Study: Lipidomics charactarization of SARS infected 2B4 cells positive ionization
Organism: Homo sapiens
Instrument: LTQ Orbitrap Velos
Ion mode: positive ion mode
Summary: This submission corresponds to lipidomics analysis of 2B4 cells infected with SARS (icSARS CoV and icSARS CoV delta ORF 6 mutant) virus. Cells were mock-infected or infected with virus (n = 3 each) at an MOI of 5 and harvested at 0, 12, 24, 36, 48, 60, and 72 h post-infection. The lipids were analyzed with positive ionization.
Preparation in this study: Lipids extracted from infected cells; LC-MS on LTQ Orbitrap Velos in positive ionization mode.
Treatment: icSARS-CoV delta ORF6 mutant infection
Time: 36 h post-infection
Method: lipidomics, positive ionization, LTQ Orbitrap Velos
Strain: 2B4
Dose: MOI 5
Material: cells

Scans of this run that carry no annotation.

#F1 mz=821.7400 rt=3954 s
  521.510	60
  522.490	100
  523.438	2
  547.530	6
  548.518	10
  549.539	44
  550.527	87
  575.544	29
  576.539	65
  577.579	2
  578.559	2
  603.606	9
  604.587	22
  786.725	1
  803.759	3
  804.760	33

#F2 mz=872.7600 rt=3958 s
  184.051	1
  270.256	1
  285.183	1
  287.265	2
  288.204	2
  313.208	3
  314.212	4
  315.210	1
  339.324	1
  523.519	6
  524.488	19
  525.495	16
  549.500	11
  550.507	26
  551.516	22
  571.544	1
  572.485	2
  573.513	24
  575.498	11
  597.525	4
  598.536	14
  599.530	20
  600.555	3
  601.541	19
  603.565	14
  604.591	2
  605.578	2
  625.519	3
  626.544	13
  627.559	20
  687.710	1
  837.786	6
  854.859	2
  855.778	100
  856.722	2

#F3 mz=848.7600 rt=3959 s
  545.594	1
  547.553	15
  548.537	44
  549.523	68
  550.497	3
  551.535	8
  561.624	1
  563.619	4
  575.567	38
  576.558	63
  577.555	100
  578.596	3
  579.652	3
  593.540	3
  602.615	2
  603.585	7
  604.565	5
  605.577	8
  621.552	2
  747.581	1
  813.780	3
  830.792	3
  831.803	37

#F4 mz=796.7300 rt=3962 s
  184.033	9
  441.238	1
  459.268	8
  495.484	19
  496.491	53
  497.477	48
  498.293	1
  521.514	13
  522.515	39
  523.515	60
  524.521	27
  525.523	29
  537.534	3
  549.550	19
  550.537	75
  551.538	100
  552.502	1
  577.554	4
  578.560	19
  579.588	29
  655.631	6
  737.538	8
  778.595	2
  779.740	23

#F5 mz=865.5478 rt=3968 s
  305.351	1
  319.341	2
  333.377	1
  339.994	10
  347.416	2
  361.331	1
  375.390	2
  377.446	1
  389.414	1
  403.451	1
  473.526	58
  491.513	100
  508.932	1
  806.605	3
  847.948	3
  848.601	8

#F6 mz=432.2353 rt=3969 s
  119.136	1
  224.023	2
  226.180	2
  229.178	3
  235.171	4
  268.979	3
  293.263	2
  311.349	7
  312.356	10
  313.320	3
  318.983	4
  319.993	6
  321.013	34
  322.070	4
  322.968	12
  343.194	3
  344.156	9
  345.395	2
  349.259	3
  350.351	2
  356.965	1
  360.950	5
  362.205	5
  370.234	1
  372.292	2
  375.241	1
  376.057	2
  386.359	3
  387.181	3
  388.275	2
  398.454	1
  404.434	4
  414.066	30
  415.242	100
  421.200	2
  423.354	3

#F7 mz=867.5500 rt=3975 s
  278.268	1
  293.325	2
  319.379	1
  320.381	1
  333.384	2
  335.343	1
  337.361	1
  339.984	14
  340.984	6
  341.940	7
  347.389	2
  348.403	1
  361.439	1
  363.305	1
  375.357	2
  377.435	3
  389.414	2
  390.474	2
  391.405	2
  403.418	1
  473.513	51
  474.510	30
  475.516	62
  491.500	85
  492.522	52
  493.533	100
  510.600	1
  585.499	2
  594.533	2
  607.518	2
  682.714	1
  782.672	18
  807.690	3
  808.690	11
  848.764	1
  850.380	35

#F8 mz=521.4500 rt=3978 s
  109.132	8
  111.115	5
  121.046	11
  123.083	16
  135.061	23
  137.063	15
  139.118	4
  149.133	14
  163.086	7
  165.198	4
  183.103	11
  191.134	8
  193.142	7
  209.115	11
  211.144	62
  219.170	35
  237.184	100
  238.230	6
  239.199	12
  247.245	8
  251.194	4
  255.158	10
  257.281	8
  264.258	25
  265.198	40
  269.209	6
  283.276	6
  285.205	91
  293.278	13
  313.192	23
  321.330	7
  447.483	11
  465.269	5
  502.545	24
  503.472	31
  504.373	12

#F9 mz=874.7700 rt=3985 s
  184.051	1
  339.305	1
  340.346	1
  549.544	3
  550.540	6
  551.523	6
  573.534	12
  574.525	36
  575.538	63
  576.550	28
  577.537	36
  578.553	2
  579.613	1
  589.553	2
  599.639	1
  600.588	4
  601.562	21
  602.566	37
  603.557	53
  604.577	7
  605.585	9
  619.510	4
  628.602	3
  629.644	5
  647.610	1
  689.686	5
  839.818	15
  856.864	3
  857.789	100
  858.720	2

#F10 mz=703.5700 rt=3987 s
  184.023	100
  184.865	2
  339.317	3
  340.303	3
  364.265	11
  365.245	9
  605.547	2
  647.633	1
  685.611	19
  686.657	2
  695.256	1

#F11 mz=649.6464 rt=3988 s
  127.129	11
  141.151	26
  151.140	6
  155.167	33
  165.068	5
  169.168	33
  183.144	39
  184.046	5
  197.118	40
  211.186	32
  225.212	41
  239.228	60
  240.129	7
  253.186	31
  257.214	9
  265.311	6
  267.302	34
  281.315	21
  295.341	11
  297.270	56
  319.244	7
  337.413	52
  339.308	20
  367.153	11
  369.349	7
  375.325	75
  376.408	5
  384.349	7
  393.382	100
  394.370	8
  593.504	30
  594.438	7
  619.752	6
  630.686	8
  631.624	81
  632.586	32

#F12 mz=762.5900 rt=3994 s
  184.017	100
  185.005	25
  186.016	11
  378.312	4
  385.250	1
  506.447	1
  577.564	36
  621.673	3
  719.608	2
  744.583	2

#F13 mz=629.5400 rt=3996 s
  145.097	2
  147.068	1
  159.060	2
  161.114	1
  163.085	3
  173.122	2
  175.139	3
  177.164	1
  187.113	2
  189.124	2
  201.164	1
  203.129	4
  205.172	2
  215.165	2
  261.155	1
  267.261	5
  269.305	2
  270.224	4
  271.190	10
  273.280	1
  285.318	2
  287.225	1
  289.235	8
  327.252	3
  339.276	2
  341.287	100
  342.274	38
  343.300	22
  345.235	26
  346.333	2
  395.348	3
  537.617	2
  555.582	4
  573.568	2
  611.578	4
  612.548	3

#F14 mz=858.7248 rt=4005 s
  184.027	100
  184.845	5
  269.181	3
  282.987	14
  287.209	9
  537.526	87
  549.610	5
  551.559	3
  559.625	3
  561.530	5
  563.623	2
  571.577	5
  573.517	3
  575.524	4
  577.603	9
  585.520	14
  587.561	2
  589.680	3
  591.592	7
  594.538	3
  599.575	17
  600.607	3
  601.576	9
  602.616	3
  603.611	4
  613.587	5
  673.699	4
  675.708	2
  696.830	4
  717.714	8
  771.655	2
  799.681	4
  823.858	5
  839.799	5
  840.833	5
  841.808	44

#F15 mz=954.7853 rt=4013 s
  351.207	6
  352.288	4
  604.583	5
  609.568	58
  611.674	2
  625.547	29
  626.557	55
  627.520	4
  644.595	2
  649.544	2
  650.672	5
  671.526	50
  672.548	100
  673.505	7
  695.648	3
  697.542	36
  698.592	4
  919.771	2
  936.785	3
  937.896	29

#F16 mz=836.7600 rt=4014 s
  184.007	8
  522.486	5
  523.579	6
  535.518	27
  536.519	83
  537.518	84
  538.516	4
  539.577	4
  548.535	4
  549.533	33
  550.534	85
  551.523	99
  561.522	13
  562.532	45
  563.531	90
  564.541	80
  565.536	100
  575.538	5
  576.527	20
  577.542	35
  578.554	24
  579.549	27
  589.553	8
  590.578	39
  591.555	54
  592.543	3
  593.659	3
  605.603	5
  651.564	65
  749.576	3
  777.698	9
  778.739	13
  801.833	3
  818.833	5
  819.778	69
  836.760	7

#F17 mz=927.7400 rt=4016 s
  351.190	14
  577.541	11
  579.547	3
  580.598	3
  599.523	96
  623.645	4
  627.629	2
  643.512	4
  645.511	88
  649.549	5
  671.524	100
  672.476	3
  673.632	4
  910.812	16

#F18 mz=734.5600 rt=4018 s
  184.016	100
  185.078	3
  186.035	2
  406.310	3
  463.300	8
  481.470	1
  496.346	2
  593.582	1
  701.581	13
  716.586	3
  717.677	12
  719.444	2

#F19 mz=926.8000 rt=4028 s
  313.256	2
  314.252	2
  340.268	1
  550.552	1
  575.537	1
  576.552	4
  577.542	7
  578.535	11
  579.541	12
  580.647	3
  581.605	1
  599.551	3
  603.564	5
  604.576	13
  605.562	14
  625.526	5
  626.543	14
  627.570	17
  645.626	2
  651.627	2
  652.561	8
  653.550	13
  654.615	3
  655.586	4
  666.549	1
  671.610	3
  891.759	6
  908.885	3
  909.816	100

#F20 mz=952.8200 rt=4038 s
  295.192	1
  296.235	1
  313.224	2
  314.309	2
  339.317	2
  340.237	2
  370.366	1
  603.556	8
  604.577	23
  605.584	20
  625.601	1
  651.580	9
  652.588	31
  653.572	37
  654.493	2
  917.844	5
  934.975	2
  935.858	100
  936.617	5

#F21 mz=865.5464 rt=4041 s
  340.000	13
  473.530	63
  491.515	100
  509.333	11
  534.415	3
  535.760	5
  552.513	4
  565.624	4
  566.588	9
  573.588	5
  577.689	4
  578.624	5
  581.443	3
  583.506	17
  585.511	8
  591.689	4
  592.631	10
  594.688	3
  597.584	11
  599.531	3
  605.561	4
  608.842	4
  609.603	14
  611.599	5
  623.610	9
  625.562	3
  654.656	4
  680.805	4
  734.698	7
  780.601	11
  783.643	5
  805.629	3
  806.687	25
  847.006	3
  847.641	16
  848.519	16

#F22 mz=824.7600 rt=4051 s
  496.497	2
  497.480	1
  522.498	2
  523.523	34
  524.523	88
  525.511	76
  526.185	3
  549.550	27
  550.541	86
  551.529	92
  552.547	7
  553.554	6
  577.568	22
  578.566	81
  579.569	100
  607.580	1
  683.650	1
  806.859	5
  807.815	23

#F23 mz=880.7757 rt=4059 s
  184.031	1
  293.236	1
  311.226	5
  535.550	97
  569.452	1
  571.531	2
  575.546	9
  576.539	9
  577.535	2
  578.616	2
  579.625	3
  581.631	2
  597.535	100
  598.539	83
  599.545	23
  600.549	14
  601.631	2
  602.590	1
  603.553	4
  604.579	4
  607.629	2
  609.573	13
  611.648	2
  621.521	6
  622.680	1
  623.558	36
  624.553	19
  625.562	46
  626.557	39
  627.574	3
  635.630	2
  651.575	2
  821.724	7
  862.683	2
  863.804	52
  864.577	1

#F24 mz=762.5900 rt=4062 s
  184.015	100
  185.000	25
  186.006	10
  378.253	4
  577.548	26
  621.589	3
  744.701	3

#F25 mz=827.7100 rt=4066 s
  184.086	1
  523.510	8
  524.516	2
  525.606	1
  526.531	1
  527.551	2
  543.472	4
  544.497	2
  545.492	62
  546.489	20
  549.519	13
  550.529	5
  551.527	5
  552.572	3
  553.567	3
  554.585	2
  571.492	100
  572.507	33
  573.501	20
  574.460	8
  575.476	2
  577.541	9
  578.574	4
  580.569	2
  581.631	2
  582.578	1
  599.531	69
  600.525	25
  627.563	2
  628.575	8
  768.856	1
  809.753	1

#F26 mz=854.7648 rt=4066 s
  120.015	19
  143.946	18
  184.073	100
  310.075	20
  354.689	28
  497.217	21
  549.490	36
  550.488	88
  551.489	39
  572.473	74
  573.484	28
  575.498	29
  576.502	52
  577.505	39
  578.511	46
  597.471	25
  598.492	48
  599.494	36
  600.503	65
  608.383	18
  632.499	24

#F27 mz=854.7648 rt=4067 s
  184.006	2
  240.263	3
  241.174	2
  293.247	2
  311.215	5
  312.288	3
  509.528	64
  510.526	100
  550.577	4
  551.528	3
  570.547	2
  571.495	18
  572.500	39
  573.521	12
  574.499	3
  575.524	2
  576.499	2
  577.610	2
  578.602	2
  582.542	2
  595.632	2
  596.523	5
  597.523	24
  598.533	60
  599.529	24
  600.519	30
  601.509	10
  609.563	6
  610.564	16
  625.620	3
  626.564	7
  627.628	3
  795.828	2
  796.769	2
  837.689	2
  838.767	63

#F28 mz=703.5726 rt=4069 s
  183.995	100
  339.294	2
  340.267	3
  364.231	11
  365.261	9
  605.578	1
  685.627	17
  695.269	1

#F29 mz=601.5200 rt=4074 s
  133.085	5
  135.044	9
  147.069	6
  149.040	11
  159.071	5
  161.168	10
  163.085	14
  175.113	7
  177.113	6
  189.202	8
  191.180	5
  245.174	22
  247.226	15
  249.233	5
  261.243	5
  263.185	56
  265.210	59
  271.219	7
  283.231	4
  289.207	7
  301.226	7
  313.254	17
  319.261	100
  321.266	22
  335.317	6
  337.227	23
  339.276	62
  345.263	19
  347.238	5
  503.614	5
  509.470	20
  527.515	58
  545.499	63
  583.533	21
  584.566	4
  593.172	9

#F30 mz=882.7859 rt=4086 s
  137.138	4
  184.072	100
  219.970	4
  279.272	4
  283.017	23
  286.987	10
  327.391	4
  336.205	5
  360.986	5
  403.795	5
  559.449	4
  559.474	4
  727.237	5

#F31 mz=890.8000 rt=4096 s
  562.513	1
  563.650	2
  575.496	2
  576.521	7
  577.555	7
  579.546	1
  589.556	26
  590.563	86
  591.554	100
  592.567	4
  593.556	3
  602.530	1
  603.564	14
  604.589	43
  605.587	49
  616.629	2
  617.608	4
  618.554	6
  619.578	10
  633.658	1
  855.824	3
  872.779	2
  873.817	46

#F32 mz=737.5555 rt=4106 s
  184.123	21
  185.127	19
  186.108	9
  191.223	10
  211.087	7
  263.240	95
  319.312	16
  337.379	7
  360.272	10
  378.361	8
  465.481	13
  466.390	14
  475.318	38
  494.521	8
  495.503	7
  519.246	7
  537.560	9
  552.558	8
  572.641	10
  591.653	18
  600.690	7
  601.663	23
  607.694	7
  613.565	22
  639.488	10
  663.514	35
  676.458	9
  677.645	9
  678.528	9
  693.683	7
  702.666	9
  704.706	36
  715.647	7
  718.773	13
  719.701	100
  720.580	24

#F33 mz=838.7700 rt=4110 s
  184.019	1
  523.484	2
  524.506	5
  525.518	4
  535.578	2
  536.522	6
  537.531	19
  538.519	39
  539.530	38
  549.504	4
  550.531	17
  551.541	28
  552.543	39
  553.543	41
  563.551	26
  564.542	88
  565.538	100
  566.563	10
  567.550	9
  577.537	6
  578.558	27
  579.561	34
  591.605	4
  592.563	12
  593.578	17
  653.603	14
  778.659	1
  779.666	2
  780.690	1
  820.695	3
  821.796	19
  838.761	4

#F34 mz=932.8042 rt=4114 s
  282.998	5
  286.912	25
  287.976	5
  558.765	6
  574.709	5
  577.721	5
  578.668	6
  587.628	4
  599.574	31
  600.563	38
  602.630	6
  603.611	5
  604.653	5
  605.723	7
  622.623	6
  626.643	9
  627.580	12
  628.556	22
  631.683	5
  632.749	5
  633.664	5
  647.570	23
  648.545	46
  649.542	100
  650.551	87
  651.163	8
  654.719	9
  673.596	12
  674.835	5
  675.621	31
  676.569	83
  677.616	8
  678.691	9
  796.807	5
  914.814	5
  915.837	23

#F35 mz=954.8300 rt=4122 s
  295.323	1
  313.223	3
  314.236	2
  369.328	1
  370.251	1
  578.704	1
  605.579	7
  606.602	20
  607.590	18
  625.617	1
  626.553	3
  627.588	5
  631.586	2
  632.577	3
  633.646	3
  651.694	4
  652.576	13
  653.597	20
  654.580	14
  655.607	18
  680.596	3
  681.633	5
  827.811	1
  919.789	4
  937.022	3
  937.867	100
  938.615	3

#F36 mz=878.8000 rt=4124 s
  549.521	1
  550.542	3
  551.560	3
  576.687	1
  577.617	30
  578.595	100
  579.538	100
  580.227	5
  603.607	10
  604.589	40
  605.573	52
  606.582	2
  607.597	2
  632.597	2
  633.590	3
  843.832	1
  860.855	2
  861.815	29

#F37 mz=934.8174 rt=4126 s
  287.066	6
  293.241	3
  311.248	5
  569.757	3
  579.870	4
  589.580	88
  590.806	5
  603.555	8
  605.774	5
  606.523	3
  611.610	3
  623.606	5
  624.677	9
  625.634	11
  626.677	20
  628.703	5
  629.653	8
  630.713	3
  635.566	22
  647.699	3
  648.543	12
  649.652	28
  650.471	11
  651.609	56
  652.582	54
  653.732	9
  654.690	7
  664.727	6
  673.726	3
  674.656	21
  675.658	19
  676.680	6
  678.605	14
  874.847	3
  916.695	4
  917.891	100

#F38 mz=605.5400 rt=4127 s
  135.048	9
  136.180	4
  137.068	4
  139.110	2
  149.055	9
  150.172	4
  151.082	5
  152.133	2
  153.130	3
  163.187	6
  165.122	5
  177.086	3
  191.132	2
  247.210	21
  248.204	16
  249.203	9
  265.208	100
  266.214	62
  267.237	40
  293.311	7
  303.326	3
  321.251	23
  322.248	15
  323.284	9
  324.302	3
  325.312	2
  339.285	6
  340.279	15
  341.295	13
  349.352	3
  513.508	2
  530.595	10
  531.559	25
  548.606	3
  549.587	5
  587.474	3

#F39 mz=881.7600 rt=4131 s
  571.581	2
  577.565	11
  578.566	2
  579.584	1
  580.558	2
  581.649	2
  582.607	1
  597.508	1
  599.533	100
  600.540	12
  603.582	5
  607.584	1
  623.646	1
  624.569	3
  625.557	49
  626.555	6
  627.547	2
  653.580	1

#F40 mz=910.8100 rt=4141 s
  92.076	5
  133.101	5
  155.191	5
  174.171	6
  184.072	21
  201.164	6
  201.914	7
  283.018	100
  284.022	10
  313.251	36
  314.255	17
  341.300	8
  342.307	7
  403.896	6
  453.756	5
  628.528	9
  650.521	12
  743.912	6
